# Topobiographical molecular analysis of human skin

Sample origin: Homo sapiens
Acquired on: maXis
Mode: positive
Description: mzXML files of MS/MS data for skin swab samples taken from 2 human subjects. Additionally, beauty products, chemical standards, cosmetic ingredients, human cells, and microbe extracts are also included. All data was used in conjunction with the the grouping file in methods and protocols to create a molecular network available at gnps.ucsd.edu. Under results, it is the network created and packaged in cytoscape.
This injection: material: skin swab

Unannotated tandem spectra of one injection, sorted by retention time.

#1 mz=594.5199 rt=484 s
Strong [over 15%]: 133.0858; 339.3237; 383.3456; 515.3952; 533.4350; 577.4658; 578.4703
Weak [up to 15%]: 95.0860; 111.1156; 116.0823; 125.0910; 155.1280; 177.1151; 187.1517; 221.0209; 261.1060; 261.1478; 297.2428; 307.1570; 327.2112; 340.3251; 384.3570; 393.3435; 428.3777; 472.7931; 514.4063; 576.4375; 579.4647

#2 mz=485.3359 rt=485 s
Strong [over 15%]: 195.1241; 405.3560; 406.3614; 483.3461
Weak [up to 15%]: 95.0867; 117.0891; 133.0882; 139.1471; 141.1123; 144.1420; 149.0646; 173.1578; 177.1112; 231.2002; 232.1894; 233.1766; 285.2526; 373.1873; 380.2257; 407.3629; 426.3167; 429.2856; 438.3473; 451.3702; 461.1461; 465.3724

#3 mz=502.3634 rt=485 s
Strong [over 15%]: 195.1216; 405.3575; 406.3599; 459.3242
Weak [up to 15%]: 133.0869; 151.0935; 209.1202; 211.2377; 407.3674; 422.3837; 423.3900; 460.3318; 465.3559; 466.3619; 499.3897

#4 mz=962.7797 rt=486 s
Strong [over 15%]: 117.0905; 159.1353; 169.0721; 173.1534; 175.1308; 177.1096; 227.1951; 231.1942; 233.1764; 289.2352; 291.2155; 347.2673; 347.3049; 362.1398; 430.0892; 479.3521; 505.4084; 529.2858; 530.2716; 531.3724; 587.4251; 875.5308; 945.6970; 947.6808; 960.5654

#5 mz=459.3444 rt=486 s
Strong [over 15%]: 134.9554; 171.1388; 219.1656; 227.9974; 303.2265; 361.3181; 397.3638; 399.3582; 411.4084; 415.3600; 416.3510; 429.2877

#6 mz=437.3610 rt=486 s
Strong [over 15%]: 93.0735; 105.0689; 107.0685; 109.1003; 133.0887; 135.0824; 142.0775; 145.1022; 157.1003; 162.1010; 163.0728; 173.1340; 185.0524; 185.1416; 187.1136; 189.1233; 195.1190; 199.1521; 211.1520; 213.1323; 235.1434; 236.1566; 239.1479; 257.1875; 282.1917; 419.3677; 420.3808; 435.1906

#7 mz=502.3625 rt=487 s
Strong [over 15%]: 405.3588; 406.3634; 459.3227; 499.3644
Weak [up to 15%]: 117.0654; 133.0863; 161.0875; 167.1069; 168.1092; 195.1190; 209.1184; 239.1525; 243.1523; 273.0589; 327.8227; 334.8725; 377.7987; 407.3604; 422.3895; 424.3402; 447.3747; 460.3271; 461.3307; 463.3567; 467.3560; 483.3656; 489.4169; 500.3796

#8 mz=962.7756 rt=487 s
Strong [over 15%]: 99.0432; 102.0937; 173.1566; 174.1646; 215.0381; 231.1934; 271.1241; 286.9912; 287.1428; 289.2320; 291.2140; 309.2824; 339.2782; 383.2555; 459.3077; 487.2236; 826.2521; 851.5598; 882.0610; 921.9744; 946.6968; 954.1872; 960.6125; 960.6730

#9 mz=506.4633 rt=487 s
Strong [over 15%]: 133.0852; 427.3380; 428.3448; 463.3525; 489.4135; 490.4174
Weak [up to 15%]: 95.0867; 97.1019; 123.1152; 125.1313; 135.0777; 151.0958; 153.1630; 177.1156; 185.1334; 199.1278; 221.1378; 229.1304; 239.1487; 286.8362; 300.7353; 327.2864; 339.3207; 384.3498; 405.3446; 406.3564; 482.3671; 485.8041

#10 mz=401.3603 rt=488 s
Strong [over 15%]: 96.0877; 105.0688; 107.0846; 111.0946; 115.0776; 131.9626; 135.1193; 149.0936; 159.1115; 171.1155; 175.1096; 182.1080; 185.1288; 213.1732; 227.2024; 229.1545; 241.2246; 271.2352; 285.2557; 291.2663; 307.2277; 365.3205; 383.3398; 385.3033
Weak [up to 15%]: 91.0514; 121.1020; 217.1569; 296.3088

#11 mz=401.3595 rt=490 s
Strong [over 15%]: 91.0561; 95.0853; 101.0577; 106.0731; 108.0872; 117.0704; 121.0744; 123.1175; 133.1054; 150.1369; 151.0885; 165.1680; 173.0950; 179.1341; 213.1656; 214.1701; 237.2547; 255.1761; 274.2593; 275.2744; 287.2697; 291.2642; 303.2818; 381.3546; 382.3577; 383.3308; 384.3461; 399.3600

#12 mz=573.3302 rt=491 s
Strong [over 15%]: 105.0721; 119.0832; 141.1132; 177.1122; 186.9585; 195.1377; 212.1469; 221.1361; 227.2085; 239.0858; 239.1504; 249.0030; 250.9204; 261.1091; 265.0918; 309.2698; 360.7714; 399.3636; 449.3807; 451.9658; 470.3541; 493.3514; 493.4213; 494.4458; 495.4291; 527.9761; 570.2105; 570.4593
